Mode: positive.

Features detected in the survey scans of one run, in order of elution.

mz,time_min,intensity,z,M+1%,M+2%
154.975,12.81,3.8e1,-,-,-
201.015,12.81,1.1e1,-,-,-
245.884,12.81,1.1e1,-,-,-
137.968,12.82,1.6e1,-,-,-
100.017,12.83,1.5e1,-,-,-
108.963,12.83,1.0e1,-,-,-
152.979,12.83,6.7e0,-,-,-
429.320,12.84,3.4e1,-,-,-
186.985,12.84,3.0e1,-,-,-
101.508,12.84,9.1e0,-,-,-
272.897,12.84,7.2e0,-,-,-
102.095,12.84,7.1e0,-,-,-
101.968,12.84,6.1e0,-,-,-
112.965,12.85,7.1e0,-,-,-
108.028,12.85,6.1e0,-,-,-
142.993,12.87,1.8e1,-,-,-
146.980,12.87,7.1e0,-,-,-
100.961,12.88,7.1e0,-,-,-
337.280,12.89,3.0e1,-,-,-
385.300,12.89,1.6e1,-,-,-
114.014,12.89,6.1e0,-,-,-
107.074,12.89,5.6e0,-,-,-
407.343,12.90,1.0e1,-,-,-
163.993,12.90,8.1e0,-,-,-
424.369,12.90,8.1e0,-,-,-
143.965,12.92,4.6e1,-,-,-
130.970,12.92,1.0e1,-,-,-
111.522,12.93,4.6e1,-,-,-
112.969,12.93,9.6e0,-,-,-
512.415,12.93,7.1e0,-,-,-
140.952,12.94,2.0e1,-,-,-
337.282,12.95,3.4e1,-,-,-
156.997,12.95,1.2e1,-,-,-
128.955,12.95,1.3e1,-,-,-
112.522,12.96,2.9e1,-,-,-
149.026,12.96,8.1e0,-,-,-
158.003,12.96,7.1e0,-,-,-
468.399,12.97,8.1e0,-,-,-
491.285,12.97,6.1e0,-,-,-
141.001,12.98,3.0e1,-,-,-
125.968,12.99,1.4e1,-,-,-
110.528,12.99,7.1e0,-,-,-
155.969,13.00,1.0e1,-,-,-
102.133,13.00,7.4e0,-,-,-
158.964,13.01,2.0e1,-,-,-
100.017,13.01,1.7e1,-,-,-
293.889,13.01,6.1e0,-,-,-
101.967,13.01,5.1e0,-,-,-
115.967,13.02,3.0e1,-,-,-
101.077,13.02,1.7e1,-,-,-
167.989,13.03,8.1e0,-,-,-
319.283,13.03,7.1e0,-,-,-
182.193,13.03,6.1e0,-,-,-
186.981,13.04,3.7e1,-,-,-
241.892,13.04,3.0e1,-,-,-
156.997,13.04,1.1e1,-,-,-
163.996,13.04,1.0e1,-,-,-
101.011,13.04,1.0e1,-,-,-
113.019,13.05,3.1e1,-,-,-
145.961,13.05,2.3e1,-,-,-
201.007,13.05,8.1e0,-,-,-
223.994,13.06,3.5e1,-,-,-
241.886,13.06,2.9e1,-,-,-
146.980,13.07,6.1e0,-,-,-
137.965,13.08,1.4e1,-,-,-
639.188,13.08,8.1e0,-,-,-
166.961,13.10,5.1e0,-,-,-
186.987,13.11,3.5e1,-,-,-
125.971,13.11,1.3e1,-,-,-
140.954,13.12,2.1e1,-,-,-
108.968,13.12,1.0e1,-,-,-
341.283,13.12,9.1e0,-,-,-
126.977,13.12,7.4e0,-,-,-
105.964,13.12,5.1e0,-,-,-
101.085,13.12,9.1e0,-,-,-
101.012,13.13,8.1e0,-,-,-
113.017,13.14,3.2e1,-,-,-
102.093,13.14,1.3e1,-,-,-
151.984,13.14,8.1e0,-,-,-
130.964,13.14,6.1e0,-,-,-
507.320,13.14,5.1e0,-,-,-
137.970,13.15,1.5e1,-,-,-
145.961,13.16,2.0e1,-,-,-
101.513,13.17,7.9e0,-,-,-
113.515,13.17,5.1e0,-,-,-
223.994,13.17,4.1e1,-,-,-
149.026,13.17,7.3e0,-,-,-
110.522,13.19,1.1e1,-,-,-
114.014,13.19,6.1e0,-,-,-
715.194,13.19,6.1e0,-,-,-
539.195,13.21,2.3e1,-,-,-
138.977,13.21,1.6e1,-,-,-
183.967,13.21,1.2e1,-,-,-
526.429,13.21,1.2e1,-,-,-
578.219,13.23,1.2e1,-,-,-
506.288,13.23,7.1e0,-,-,-
302.985,13.23,2.4e1,-,-,-
117.970,13.23,1.3e1,-,-,-
505.252,13.24,2.3e1,-,-,-
158.966,13.24,1.7e1,-,-,-
144.988,13.24,1.6e1,-,-,-
537.186,13.24,1.0e1,-,-,-
102.135,13.24,9.1e0,-,-,-
102.508,13.24,8.1e0,-,-,-
101.075,13.25,1.6e1,-,-,-
542.185,13.25,8.1e0,-,-,-
509.288,13.26,9.4e0,-,-,-
165.991,13.28,2.7e1,-,-,-
243.892,13.28,2.6e1,-,-,-
270.103,13.28,1.6e1,-,-,-
128.953,13.28,1.3e1,-,-,-
239.897,13.28,8.1e0,-,-,-
108.026,13.28,6.1e0,-,-,-
100.956,13.28,8.1e0,-,-,-
447.261,13.29,3.5e1,-,-,-
291.116,13.29,1.0e1,-,-,-
101.013,13.30,1.3e1,-,-,-
128.963,13.30,1.2e1,-,-,-
284.911,13.31,1.7e1,-,-,-
101.511,13.31,9.1e0,-,-,-
295.892,13.31,6.1e0,-,-,-
539.194,13.32,2.7e1,-,-,-
270.099,13.32,1.8e1,-,-,-
124.959,13.32,6.1e0,-,-,-
149.023,13.32,5.1e0,-,-,-
483.280,13.33,2.0e1,-,-,-
100.014,13.34,2.2e1,-,-,-
578.200,13.34,1.8e1,-,-,-
271.100,13.34,1.1e1,-,-,-
113.969,13.34,3.4e1,-,-,-
203.006,13.34,6.1e0,-,-,-
417.236,13.35,6.1e0,-,-,-
354.935,13.35,5.1e0,-,-,-
539.205,13.37,2.2e1,-,-,-
102.095,13.38,1.4e1,-,-,-
149.030,13.38,7.3e0,-,-,-
140.998,13.39,4.3e1,-,-,-
156.997,13.39,1.3e1,-,-,-
491.274,13.39,1.1e1,-,-,-
101.510,13.39,1.0e1,-,-,-
505.255,13.39,2.0e1,-,-,-
125.971,13.39,1.6e1,-,-,-
443.347,13.39,9.1e0,-,-,-
509.281,13.39,6.1e0,-,-,-
186.981,13.40,3.3e1,-,-,-
101.508,13.40,1.7e1,-,-,-
114.016,13.40,8.6e0,-,-,-
102.131,13.40,5.1e0,-,-,-
354.940,13.41,8.1e0,-,-,-
165.995,13.42,2.7e1,-,-,-
115.968,13.43,3.0e1,-,-,-
137.967,13.43,1.8e1,-,-,-
155.000,13.43,1.2e1,-,-,-
178.998,13.43,1.2e1,-,-,-
223.994,13.44,4.1e1,-,-,-
146.988,13.45,9.1e0,-,-,-
125.973,13.46,1.4e1,-,-,-
448.268,13.46,1.0e1,-,-,-
138.963,13.46,6.1e0,-,-,-
149.023,13.47,5.1e0,-,-,-
100.960,13.48,9.1e0,-,-,-
165.989,13.49,2.6e1,-,-,-
271.099,13.49,1.0e1,-,-,-
108.969,13.50,6.1e0,-,-,-
241.889,13.51,2.9e1,-,-,-
137.970,13.51,2.0e1,-,-,-
302.980,13.51,1.4e1,-,-,-
505.259,13.51,1.3e1,-,-,-
113.018,13.52,3.6e1,-,-,-
163.991,13.52,1.1e1,-,-,-
130.974,13.52,7.1e0,-,-,-
110.525,13.52,6.1e0,-,-,-
115.971,13.53,3.6e1,-,-,-
145.960,13.54,2.6e1,-,-,-
101.074,13.54,2.5e1,-,-,-
165.992,13.54,2.4e1,-,-,-
541.186,13.54,1.2e1,-,-,-
578.192,13.54,1.0e1,-,-,-
487.361,13.54,7.2e0,-,-,-
452.419,13.54,7.1e0,-,-,-
302.987,13.55,1.3e1,-,-,-
128.956,13.55,1.3e1,-,-,-
125.974,13.55,1.1e1,-,-,-
195.996,13.56,1.2e1,-,-,-
290.610,13.57,1.3e1,-,-,-
159.972,13.58,1.1e1,-,-,-
483.277,13.59,2.1e1,-,-,-
158.969,13.60,1.6e1,-,-,-
302.993,13.60,1.3e1,-,-,-
114.020,13.60,1.2e1,-,-,-
100.014,13.61,2.3e1,-,-,-
183.970,13.61,1.3e1,-,-,-
144.987,13.62,1.4e1,-,-,-
102.510,13.62,6.1e0,-,-,-
145.963,13.63,2.0e1,-,-,-
578.196,13.63,1.0e1,-,-,-
151.984,13.63,7.1e0,-,-,-
417.244,13.63,7.1e0,-,-,-
465.268,13.65,3.4e1,-,-,-
142.996,13.65,1.9e1,-,-,-
